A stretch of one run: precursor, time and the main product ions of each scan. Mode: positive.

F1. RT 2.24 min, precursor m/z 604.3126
large: 546.352, 604.313. medium: 487.281. small: 74.098, 104.108, 146.981, 250.189, 264.033, 341.306, 353.189, 432.348, 435.149, 435.175, 487.259, 505.248, 530.404, 531.281, 551.321, 569.325, 569.394, 602.351.

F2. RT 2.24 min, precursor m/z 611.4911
large: 524.370. medium: 184.073, 295.194, 551.434. small: 104.108, 506.362.

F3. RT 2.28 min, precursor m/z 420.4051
large: 88.114, 420.405. medium: 171.137, 325.042, 355.072, 371.100, 403.307. small: 84.084, 88.078, 149.022, 155.108, 237.083, 265.246, 266.997, 268.974, 276.170, 281.051, 284.979, 297.013, 300.196, 312.995, 313.008, 313.023, 330.653, 337.100, 337.180, 360.167, 360.191, 367.323, 385.298, 385.329, 385.359, 403.139, 403.247.

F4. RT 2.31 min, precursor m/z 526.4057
large: 184.073, 185.077, 186.078, 508.365. medium: 104.108, 105.111. small: 86.098, 106.113, 125.000, 342.307, 343.311, 449.293, 506.360, 524.703.

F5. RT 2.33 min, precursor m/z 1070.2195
large: 546.351, 1070.212. medium: 487.276, 547.354. small: 104.107, 488.281, 538.382, 627.466, 805.026.

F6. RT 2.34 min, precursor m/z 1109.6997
large: 546.349, 1109.698. medium: 547.354, 1078.694. small: 104.107, 487.282, 488.290, 524.377, 525.375, 546.391, 562.306, 562.330, 627.487, 628.479, 901.448, 901.479, 982.597, 1004.559, 1004.583, 1005.566, 1047.737, 1049.579, 1051.716, 1069.715, 1070.722, 1078.163, 1078.210, 1079.718, 1106.165, 1107.633.

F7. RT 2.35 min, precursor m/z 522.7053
large: 184.072, 459.214, 504.343. medium: 104.110, 459.238, 460.216, 491.794, 492.294, 501.298, 507.355. small: 88.112, 97.101, 124.997, 166.063.

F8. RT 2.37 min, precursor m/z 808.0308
large: 546.352. medium: 487.279, 808.032. small: 104.108, 547.359.

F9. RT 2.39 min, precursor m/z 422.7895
large: 422.790. medium: 184.073, 240.099, 321.210, 323.227. small: 56.967, 57.071, 83.091, 86.097, 104.109, 112.991, 118.918, 125.001, 133.099, 135.923, 136.929, 162.947, 166.060, 192.957, 208.002, 222.026, 224.107, 236.976, 236.992, 243.119, 280.774, 281.235, 282.163, 296.056, 387.298, 387.315, 403.205, 404.145, 405.320.

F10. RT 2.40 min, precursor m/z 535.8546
large: 535.858. medium: 104.107, 487.280, 490.318, 491.319, 506.364, 524.371, 525.372. small: 86.098, 105.112, 125.002, 146.982, 184.074, 185.078, 195.058, 195.071, 221.000, 223.070, 240.100, 281.055, 326.662, 341.303, 342.306, 356.709, 360.037, 363.692, 431.217, 444.234, 447.284, 488.278, 497.309, 506.316, 507.336, 507.363, 526.847, 534.149.

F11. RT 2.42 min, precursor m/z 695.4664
large: 554.335, 695.461. small: 59.063, 104.108, 184.074, 203.007, 262.081, 447.222, 487.282, 506.290, 524.371, 524.791, 546.354, 554.837, 562.318, 580.537, 605.195, 617.187, 635.197, 660.421, 661.215, 664.271.

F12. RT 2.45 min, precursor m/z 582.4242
large: 524.370. medium: 184.073, 582.423. small: 104.107, 506.358.

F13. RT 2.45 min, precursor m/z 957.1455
large: 546.351, 957.141. medium: 487.287, 616.174, 617.175, 675.225, 816.014, 901.468. small: 104.108, 524.371, 533.309, 533.789, 547.357, 562.324, 572.368, 674.204, 674.228, 674.253, 675.256, 785.434, 786.468, 786.482, 801.412, 860.640, 897.482, 945.480.

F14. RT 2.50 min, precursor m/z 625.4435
large: 524.370. medium: 59.064, 104.107, 184.072, 563.326. small: 60.064, 60.084, 88.114, 219.175, 323.244, 343.204, 459.218, 462.196, 503.250, 506.356, 506.374, 508.293, 521.288, 525.369, 527.360, 538.386, 546.335, 563.302, 565.176, 565.411, 567.261, 605.299.

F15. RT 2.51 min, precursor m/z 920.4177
large: 638.159, 920.419. medium: 546.349. small: 104.105, 238.149, 284.094, 284.117, 284.158, 284.192, 284.327, 521.150, 525.167, 525.191, 531.271, 531.291, 532.269, 546.319, 546.371, 581.231, 581.255, 588.316, 588.341, 590.327, 594.150, 594.171, 637.308, 638.311, 639.330, 656.163, 659.288, 660.295, 675.268, 736.390, 858.272, 860.272, 860.589.

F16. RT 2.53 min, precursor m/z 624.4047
large: 624.410. medium: 59.063, 184.071, 562.319. small: 88.113, 104.108, 111.083, 124.999, 185.080, 186.072, 259.021, 369.125, 447.205, 503.248, 506.289, 508.299, 520.261, 524.344, 525.367, 525.382, 564.184, 564.307, 564.344, 588.322.

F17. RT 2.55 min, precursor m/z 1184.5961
large: 531.274, 1184.600. medium: 548.298. small: 119.086, 263.128, 307.118, 397.200, 411.179, 546.353, 547.357, 637.303, 654.332.

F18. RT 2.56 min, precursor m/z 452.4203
large: 239.149, 435.368. medium: 89.061, 133.086. small: 151.095, 177.112, 195.123, 221.139.

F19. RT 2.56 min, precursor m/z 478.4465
large: 88.113, 478.446. small: 418.185.

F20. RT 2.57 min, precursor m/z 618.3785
large: 88.113, 618.378. small: 119.086, 531.277, 559.166.

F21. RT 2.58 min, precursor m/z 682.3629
large: 682.362. medium: 581.242, 637.305. small: 337.024, 393.086, 525.178, 680.196.

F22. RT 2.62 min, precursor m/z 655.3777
large: 638.306. medium: 526.182, 581.241, 582.244. small: 337.023, 338.026, 393.086, 394.090, 469.116, 470.120, 525.179, 636.271, 637.305, 639.320.

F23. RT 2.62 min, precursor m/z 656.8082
large: 583.246, 637.305, 639.310, 656.805. medium: 527.186, 581.242, 582.246, 654.333. small: 337.023, 338.027, 339.024, 393.084, 394.089, 395.092, 469.115, 470.127, 471.123, 525.179, 526.183, 584.257, 638.313, 640.313, 648.289.

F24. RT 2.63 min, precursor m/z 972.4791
large: 637.303. medium: 581.240, 654.330, 972.478. small: 525.177, 638.307.

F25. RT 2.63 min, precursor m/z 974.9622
large: 637.305, 659.287, 974.956. medium: 581.240, 638.307, 654.327. small: 525.173, 582.240, 583.246, 639.310, 640.314, 655.337, 656.338, 656.798, 660.295, 966.445, 971.862.

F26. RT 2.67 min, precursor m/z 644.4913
large: 644.490. medium: 459.276. small: 88.116, 89.060, 100.110, 114.063, 119.087, 133.084, 177.115, 221.141, 263.122, 309.184, 363.299, 397.196, 411.177, 415.255, 461.316, 531.273, 531.300, 532.262, 546.356, 562.313, 585.293, 585.328, 609.437, 609.454, 627.473.

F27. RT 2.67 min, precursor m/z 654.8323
large: 581.241, 637.304, 638.309. medium: 525.179, 582.246. small: 337.023, 393.085, 469.115, 526.183, 654.831.

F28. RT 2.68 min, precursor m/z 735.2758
large: 735.268. small: 58.066, 99.093, 379.273, 487.086, 525.168, 547.101, 581.248, 599.803, 600.316, 617.181, 638.304, 639.161, 659.269, 662.313, 675.179, 675.235.

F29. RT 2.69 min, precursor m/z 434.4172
large: 88.113, 434.421. small: 88.075, 100.113, 181.082, 280.193, 314.207, 351.198, 374.234, 378.097, 399.330, 417.217, 417.246, 417.326.

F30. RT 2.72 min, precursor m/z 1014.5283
large: 279.087, 377.317, 378.210, 378.252, 378.316, 378.344, 484.314, 659.271, 659.302, 660.289, 660.310, 675.278, 736.416, 738.440, 893.259, 952.356, 954.409, 983.241, 983.498. medium: 104.107, 376.324, 377.303, 484.253, 554.265, 616.162, 637.293, 738.408, 850.435, 890.421, 894.264, 894.295, 952.454, 984.350.

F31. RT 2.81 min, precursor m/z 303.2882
large: 88.114, 107.071, 138.966, 139.000, 181.018, 182.993, 220.971, 303.285. medium: 89.116, 154.916, 177.070, 180.974, 199.021, 268.194, 285.182, 285.261. small: 89.110, 244.116.

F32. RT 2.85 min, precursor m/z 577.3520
large: 532.277. medium: 119.086. small: 120.089, 133.064, 134.068, 235.151, 263.128, 264.130, 307.116, 308.120, 397.198, 398.203, 411.177, 412.183, 531.275.

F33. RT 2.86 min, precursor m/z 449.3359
large: 59.064, 449.339. small: 88.110, 102.129, 179.106, 265.164, 366.157, 414.341.

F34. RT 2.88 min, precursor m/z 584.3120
large: 539.256, 584.313. medium: 159.081, 483.190. small: 59.065, 107.049, 117.064, 131.084, 144.055, 147.079, 175.017, 219.181, 220.181, 231.078, 253.120, 277.212, 371.230, 497.291, 522.206, 531.434, 567.438.

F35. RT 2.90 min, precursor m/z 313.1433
large: 91.055, 149.022, 205.085, 313.147. medium: 121.025, 239.073. small: 65.041, 88.114, 93.036, 102.128, 137.096, 181.081, 211.141, 212.134, 226.125, 296.220.

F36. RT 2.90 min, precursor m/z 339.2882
large: 339.287. medium: 158.997, 256.963. small: 55.059, 69.075, 81.071, 84.082, 95.087, 97.062, 97.103, 98.974, 102.091, 102.127, 107.091, 109.100, 111.078, 121.103, 127.079, 135.116, 142.126, 156.936, 159.034, 159.048, 168.071, 212.118, 219.017, 219.053, 233.160, 236.935, 247.233, 256.136, 274.977, 279.072, 279.113, 297.183, 321.212.

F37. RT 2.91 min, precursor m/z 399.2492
large: 338.967, 399.248. medium: 199.073, 256.960, 299.158, 381.322. small: 57.070, 59.062, 88.112, 98.969, 98.980, 101.099, 119.082, 129.051, 154.089, 267.151, 277.039, 278.943, 299.179, 301.144, 312.161, 325.199, 338.995, 381.300.

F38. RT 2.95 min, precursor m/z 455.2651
large: 321.206, 335.236, 395.248, 414.276, 455.263. medium: 335.218, 392.997. small: 88.119, 101.111, 223.091, 334.243, 397.323, 438.349.

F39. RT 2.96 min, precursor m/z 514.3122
large: 514.314. medium: 415.213. small: 88.113, 100.114, 119.087, 133.086, 328.207, 329.205, 334.145, 454.212.

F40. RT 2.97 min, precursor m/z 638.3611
large: 539.258, 553.263, 581.241, 582.240, 594.167. medium: 88.115, 100.111, 133.061, 159.079, 411.144, 525.181, 526.185, 553.236, 576.205, 578.186, 578.207, 594.258, 621.326, 636.329. small: 100.117, 102.125, 104.107, 184.079, 393.091.

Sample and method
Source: Rattus norvegicus
Sex: Female
Strain: high responder to training (HRT)
Treatment: 8 weeks exercise training
Method: RP LC-QTOF
Material: plasma
Time: 106 week of age
Study: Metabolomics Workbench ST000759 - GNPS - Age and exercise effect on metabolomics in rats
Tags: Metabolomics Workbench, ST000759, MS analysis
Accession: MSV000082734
